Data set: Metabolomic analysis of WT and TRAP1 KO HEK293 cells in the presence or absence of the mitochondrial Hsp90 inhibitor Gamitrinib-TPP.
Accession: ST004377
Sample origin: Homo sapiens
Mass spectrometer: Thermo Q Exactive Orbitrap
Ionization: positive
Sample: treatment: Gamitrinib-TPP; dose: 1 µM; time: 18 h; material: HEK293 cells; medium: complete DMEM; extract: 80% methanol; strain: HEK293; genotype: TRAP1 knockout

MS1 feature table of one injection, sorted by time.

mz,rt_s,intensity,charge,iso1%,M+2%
104.107,233,2.0e4,-,-,-
197.103,241,2.6e4,-,-,-
168.090,244,2.3e4,-,-,-
139.098,244,1.7e4,-,-,-
203.183,245,2.3e4,-,-,-
148.097,246,1.5e4,-,-,-
126.066,249,1.7e5,1,6,-
260.186,252,3.9e4,-,-,-
134.060,256,2.0e5,-,-,-
165.925,257,2.5e4,-,-,-
170.073,258,4.9e4,-,-,-
188.092,258,2.4e4,-,-,-
263.096,260,1.0e5,1,13,-
170.074,261,7.2e4,-,-,-
302.196,261,5.4e4,1,21,-
135.063,261,2.6e4,-,-,-
195.081,261,1.9e4,-,-,-
215.091,261,1.7e4,-,-,-
170.075,262,6.5e4,-,-,-
171.078,264,3.9e4,-,-,-
170.091,264,3.6e4,-,-,-
170.069,264,1.7e4,-,-,-
283.122,265,5.5e4,-,-,-
124.076,265,4.4e4,-,-,-
214.088,266,1.6e5,-,-,-
196.077,266,7.3e4,-,-,-
213.092,266,4.3e4,-,-,-
355.063,266,3.9e4,-,-,-
192.063,266,2.2e4,-,-,-
456.986,266,2.0e4,-,-,-
399.027,268,1.1e5,1,23,-
440.054,268,1.5e4,-,-,-
193.097,269,2.0e4,-,-,-
484.004,270,1.6e4,-,-,-
415.001,272,3.4e4,-,-,-
113.046,273,5.0e4,-,-,-
129.041,273,1.7e4,-,-,-
122.071,273,1.6e4,-,-,-
151.061,274,4.5e4,-,-,-
150.078,274,2.5e4,-,-,-
208.064,276,6.2e4,-,-,-
168.066,277,1.6e5,1,10,-
161.019,277,3.4e4,-,-,-
126.103,277,1.5e4,-,-,-
150.055,278,5.0e4,-,-,-
126.077,284,8.6e4,-,-,-
135.066,284,4.3e4,-,-,-
149.082,284,2.0e4,-,-,-
128.057,284,1.6e4,-,-,-
142.072,284,1.5e4,-,-,-
139.061,288,2.1e4,-,-,-
248.170,289,3.9e4,-,-,-
147.053,289,2.6e4,-,-,-
212.059,289,1.5e4,-,-,-
374.171,294,1.5e4,-,-,-
123.941,298,2.6e4,-,-,-
268.152,302,4.9e4,-,-,-
246.183,305,2.2e4,-,-,-
246.180,305,2.0e4,-,-,-
118.123,305,1.8e4,-,-,-
187.097,305,1.4e4,-,-,-
217.986,307,5.2e4,-,-,-
246.160,307,1.7e4,-,-,-
206.118,308,2.0e4,-,-,-
180.102,309,3.9e4,-,-,-
141.091,312,1.8e4,-,-,-
215.970,315,8.1e4,-,-,-
231.944,316,1.7e4,-,-,-
244.154,320,6.7e4,1,14,-
240.102,320,6.4e4,1,16,-
174.055,324,1.8e4,-,-,-
236.033,325,6.6e4,-,-,-
150.113,327,1.0e5,-,-,-
251.077,327,3.2e4,-,-,-
85.051,327,1.9e4,-,-,-
273.059,327,1.8e4,-,-,-
128.057,327,1.7e4,-,-,-
224.029,327,1.4e4,-,-,-
88.087,332,1.6e4,-,-,-
232.145,335,3.4e4,-,-,-
268.104,336,4.0e4,-,-,-
233.152,336,2.9e4,-,-,-
173.081,336,1.9e4,-,-,-
254.136,337,1.2e5,1,14,-
85.028,339,1.6e4,-,-,-
192.944,346,1.4e4,-,-,-
137.059,347,4.3e4,-,-,-
177.135,347,1.5e4,-,-,-
202.969,347,1.5e4,-,-,-
162.076,348,2.4e4,-,-,-
147.959,348,2.2e4,-,-,-
136.067,348,1.7e4,-,-,-
123.092,351,7.4e4,-,-,-
114.062,355,2.5e4,-,-,-
229.155,356,1.8e4,-,-,-
205.064,356,1.7e4,-,-,-
271.092,358,1.5e4,-,-,-
210.134,359,4.5e4,-,-,-
114.062,359,3.4e4,-,-,-
114.063,359,3.1e4,-,-,-
152.022,362,8.5e4,-,-,-
173.114,362,4.0e4,-,-,-
172.119,362,2.4e4,-,-,-
233.150,362,1.7e4,-,-,-
158.030,362,1.5e4,-,-,-
115.063,363,6.3e4,-,-,-
177.075,363,5.3e4,-,-,-
166.072,364,5.4e4,-,-,-
186.912,367,1.5e4,-,-,-
598.263,368,1.9e5,2,67,-
267.109,368,5.1e4,-,-,-
197.128,370,2.8e4,-,-,-
225.029,370,1.6e4,-,-,-
162.112,371,1.7e4,-,-,-
115.087,372,3.8e4,-,-,-
213.931,372,1.8e4,-,-,-
200.997,372,1.7e4,-,-,-
189.970,374,3.2e4,-,-,-
296.918,375,1.5e4,-,-,-
152.071,378,4.2e4,-,-,-
182.190,378,1.9e4,-,-,-
144.927,379,1.9e5,-,-,-
175.045,379,2.1e4,-,-,-
202.943,379,1.6e4,-,-,-
599.270,380,1.9e5,2,69,-
218.147,380,1.4e5,1,16,-
141.091,380,2.2e4,-,-,-
285.082,380,1.4e4,-,-,-
233.113,382,7.7e4,-,-,-
85.028,382,6.6e4,-,-,-
256.094,382,4.6e4,-,-,-
242.113,382,2.8e4,-,-,-
189.123,382,2.4e4,-,-,-
232.049,382,2.0e4,-,-,-
286.996,382,1.9e4,-,-,-
219.136,383,1.4e5,-,-,-
322.910,383,1.1e5,-,-,-
159.065,383,8.8e4,-,-,-
344.892,383,2.4e4,-,-,-
607.769,383,2.3e4,2,46,-
263.031,383,2.1e4,-,-,-
208.025,383,2.1e4,-,-,-
316.080,383,2.1e4,-,-,-
154.086,383,1.9e4,-,-,-
78.956,384,3.8e4,-,-,-
207.081,384,2.9e4,-,-,-
302.974,384,2.2e4,-,-,-
404.913,384,2.1e4,-,-,-
98.975,384,1.6e4,-,-,-
147.998,384,1.6e4,-,-,-
168.077,384,1.5e4,-,-,-
189.073,386,4.3e4,-,-,-
218.121,386,4.1e4,-,-,-
218.159,386,3.1e4,-,-,-
181.047,386,2.6e4,-,-,-
304.899,386,2.3e4,-,-,-
153.102,386,2.0e4,-,-,-
286.943,386,1.6e4,-,-,-
215.077,386,1.5e4,-,-,-
329.006,387,5.0e4,-,-,-
241.154,387,4.3e4,-,-,-
234.918,387,3.4e4,-,-,-
304.008,387,3.1e4,-,-,-
338.884,387,3.1e4,-,-,-
226.988,387,2.8e4,-,-,-
249.001,387,2.0e4,-,-,-
288.030,387,1.9e4,-,-,-
443.898,387,1.4e4,-,-,-
184.920,388,3.7e4,-,-,-
220.971,388,2.9e4,-,-,-
321.913,388,2.9e4,-,-,-
278.903,388,2.3e4,-,-,-
204.994,388,2.1e4,-,-,-
146.117,389,5.0e4,-,-,-
215.139,389,3.1e4,-,-,-
225.083,389,3.0e4,-,-,-
210.957,389,2.6e4,-,-,-
344.984,389,2.0e4,-,-,-
323.909,389,2.0e4,-,-,-
444.894,391,2.6e4,-,-,-
607.268,392,2.3e4,-,-,-
229.155,393,6.4e4,-,-,-
241.060,393,2.9e4,-,-,-
150.128,393,1.8e4,-,-,-
225.034,395,3.6e4,-,-,-
250.891,395,1.7e4,-,-,-
144.927,396,1.9e5,-,-,-
168.946,396,1.0e5,-,-,-
184.057,396,5.0e4,-,-,-
200.034,396,3.9e4,-,-,-
160.901,396,2.7e4,-,-,-
146.926,396,1.8e4,-,-,-
250.949,396,1.6e4,-,-,-
159.028,396,1.5e4,-,-,-
114.096,396,1.5e4,-,-,-
217.104,399,1.7e4,-,-,-
248.005,400,1.9e4,-,-,-
231.084,402,2.3e4,-,-,-
262.982,403,8.8e4,-,-,-
470.213,403,2.2e4,-,-,-
278.955,403,1.8e4,-,-,-
237.979,403,1.6e4,-,-,-
320.015,404,3.1e4,-,-,-
298.020,404,2.4e4,-,-,-
313.998,404,2.2e4,-,-,-
275.968,404,1.6e4,-,-,-
180.102,406,7.1e4,-,-,-
259.994,407,5.2e4,-,-,-
322.990,407,3.1e4,-,-,-
295.971,407,3.0e4,-,-,-
279.038,407,2.2e4,-,-,-
178.086,408,2.3e5,1,12,-
253.986,408,5.6e4,-,-,-
264.108,408,2.6e4,-,-,-
208.002,408,2.1e4,-,-,-
218.034,408,1.9e4,-,-,-
103.131,408,1.8e4,-,-,-
380.024,408,1.7e4,-,-,-
314.048,408,1.7e4,-,-,-
247.004,410,1.4e5,-,-,-
112.051,410,1.2e5,-,-,-
228.098,410,7.8e4,-,-,-
250.080,410,2.9e4,-,-,-
202.056,410,1.6e4,-,-,-
396.001,410,1.5e4,-,-,-
173.078,414,2.0e4,-,-,-
200.128,415,2.3e4,-,-,-
223.008,415,1.8e4,-,-,-
144.102,416,2.0e5,-,-,-
115.075,416,1.5e4,-,-,-
152.071,417,4.3e4,-,-,-
316.014,417,4.0e4,-,-,-
326.028,419,2.1e4,-,-,-
292.053,420,1.4e5,1,16,-
189.123,420,3.6e4,-,-,-
154.123,420,2.0e4,-,-,-
153.138,420,1.9e4,-,-,-
476.071,420,1.6e4,-,-,-
181.015,420,1.6e4,-,-,-
183.113,420,1.6e4,-,-,-
311.085,421,9.6e4,-,-,-
233.113,421,3.1e4,-,-,-
260.160,421,3.0e4,-,-,-
166.067,421,2.7e4,-,-,-
311.001,421,2.1e4,-,-,-
168.052,421,1.9e4,-,-,-
291.100,421,1.8e4,-,-,-
120.076,421,1.7e4,-,-,-
539.122,421,1.5e4,-,-,-
391.094,423,9.2e4,1,19,-
250.042,423,8.9e4,-,-,-
352.061,423,6.1e4,-,-,-
103.054,423,6.0e4,-,-,-
584.172,423,4.6e4,-,-,-
76.076,423,4.0e4,-,-,-
175.119,423,4.0e4,-,-,-
107.049,423,3.7e4,-,-,-
174.160,423,3.6e4,-,-,-
308.027,423,3.3e4,-,-,-
479.114,423,2.7e4,-,-,-
332.045,423,2.3e4,-,-,-
270.005,423,2.3e4,-,-,-
556.172,423,2.0e4,-,-,-
190.086,424,2.4e5,1,14,-
149.060,424,1.7e5,1,15,-
167.083,424,1.7e5,-,-,-
295.027,424,8.2e4,-,-,-
118.065,424,8.1e4,-,-,-
327.062,424,6.6e4,-,-,-
251.076,424,6.2e4,-,-,-
268.008,424,6.0e4,-,-,-
369.112,424,5.7e4,-,-,-
413.084,424,4.3e4,-,-,-
416.143,424,4.2e4,-,-,-
540.195,424,4.0e4,-,-,-
286.086,424,4.0e4,-,-,-
473.097,424,3.9e4,-,-,-
457.119,424,3.7e4,-,-,-
305.081,424,3.6e4,-,-,-
394.161,424,3.2e4,-,-,-
172.075,424,3.1e4,-,-,-
487.989,424,2.8e4,-,-,-
481.093,424,2.7e4,-,-,-
455.069,424,2.6e4,-,-,-
531.996,424,2.3e4,-,-,-
208.133,424,1.9e4,-,-,-
104.062,424,1.8e4,-,-,-
184.133,424,1.8e4,-,-,-
421.137,424,1.6e4,-,-,-
139.061,424,1.6e4,-,-,-
184.073,424,1.6e4,-,-,-
245.060,424,1.5e4,-,-,-
226.024,425,1.9e5,1,10,-
131.049,425,1.7e5,1,12,-
289.103,425,1.2e5,1,22,-
144.081,425,9.5e4,-,-,-
264.054,425,6.9e4,-,-,-
286.036,425,6.7e4,-,-,-
270.058,425,5.3e4,-,-,-
368.039,425,5.1e4,-,-,-
578.154,425,4.2e4,-,-,-
410.138,425,4.0e4,-,-,-
77.038,425,3.5e4,-,-,-
518.213,425,3.4e4,1,52,-
413.155,425,3.1e4,-,-,-
562.175,425,3.0e4,-,-,-
172.097,425,2.8e4,-,-,-
432.120,425,2.5e4,-,-,-
534.191,425,2.4e4,-,-,-
312.087,425,2.1e4,-,-,-
435.137,425,2.0e4,-,-,-
134.060,425,1.9e4,-,-,-
283.982,425,1.8e4,-,-,-
166.080,426,2.5e5,-,-,-
103.087,426,1.3e5,-,-,-
166.075,426,5.7e4,-,-,-
482.088,426,3.4e4,-,-,-
91.054,426,3.2e4,-,-,-
148.075,426,3.0e4,-,-,-
266.016,426,2.8e4,-,-,-
248.076,426,2.7e4,-,-,-
243.170,426,2.5e4,-,-,-
437.103,426,2.3e4,-,-,-
235.080,426,2.2e4,-,-,-
188.068,426,2.2e4,-,-,-
330.037,426,2.0e4,-,-,-
98.975,426,1.5e4,-,-,-
189.113,426,1.5e4,-,-,-
171.101,426,1.5e4,-,-,-
213.123,426,1.5e4,-,-,-
148.097,428,1.0e5,-,-,-
150.077,428,7.7e4,-,-,-
230.231,428,2.0e4,-,-,-
177.991,428,2.0e4,-,-,-
139.098,429,1.1e5,-,-,-
148.042,429,3.5e4,-,-,-
237.087,429,2.4e4,-,-,-
245.149,429,2.1e4,-,-,-
94.045,429,1.7e4,-,-,-
133.099,430,1.0e5,-,-,-
134.027,430,5.1e4,-,-,-
160.097,430,4.3e4,-,-,-
233.149,430,3.4e4,-,-,-
528.193,430,1.7e4,-,-,-
139.027,430,1.4e4,-,-,-
152.070,431,5.3e4,-,-,-
382.158,431,3.3e4,-,-,-
423.135,431,3.2e4,-,-,-
370.154,431,3.0e4,-,-,-
439.112,431,2.7e4,-,-,-
136.089,431,2.0e4,-,-,-
398.136,431,1.8e4,-,-,-
363.126,433,1.1e5,1,19,-
172.116,433,5.0e4,-,-,-
357.109,433,3.9e4,-,-,-
376.154,433,3.7e4,-,-,-
164.070,433,3.6e4,-,-,-
147.113,433,2.8e4,-,-,-
379.171,433,2.7e4,-,-,-
335.127,433,2.5e4,-,-,-
105.074,433,2.4e4,-,-,-
176.038,433,2.4e4,-,-,-
472.226,433,2.3e4,-,-,-
432.237,433,2.1e4,-,-,-
510.186,433,1.5e4,-,-,-
132.109,434,2.1e5,-,-,-
204.111,434,9.1e4,-,-,-
205.120,434,3.4e4,-,-,-
132.066,434,2.9e4,-,-,-
450.244,434,2.5e4,-,-,-
494.208,434,2.5e4,-,-,-
132.094,435,1.7e5,-,-,-
200.176,435,5.0e4,-,-,-
265.177,435,1.6e4,-,-,-
213.098,436,7.0e4,-,-,-
258.170,436,6.1e4,-,-,-
438.242,436,4.3e4,-,-,-
298.061,436,3.1e4,-,-,-
256.121,436,3.0e4,-,-,-
475.986,436,2.6e4,-,-,-
167.101,436,2.4e4,-,-,-
203.184,436,2.2e4,-,-,-
266.172,436,2.2e4,-,-,-
204.141,436,1.9e4,-,-,-
236.021,436,1.9e4,-,-,-
329.142,438,1.4e5,-,-,-
106.086,438,1.0e5,-,-,-
364.152,438,9.0e4,-,-,-
345.186,438,6.7e4,-,-,-
348.174,438,6.1e4,-,-,-
416.260,438,5.7e4,-,-,-
106.046,438,5.6e4,-,-,-
460.224,438,4.7e4,-,-,-
389.150,438,4.5e4,-,-,-
326.192,438,3.8e4,-,-,-
361.164,438,3.0e4,-,-,-
279.098,438,3.0e4,-,-,-
251.068,438,2.3e4,-,-,-
127.123,438,2.1e4,-,-,-
274.113,438,2.1e4,-,-,-
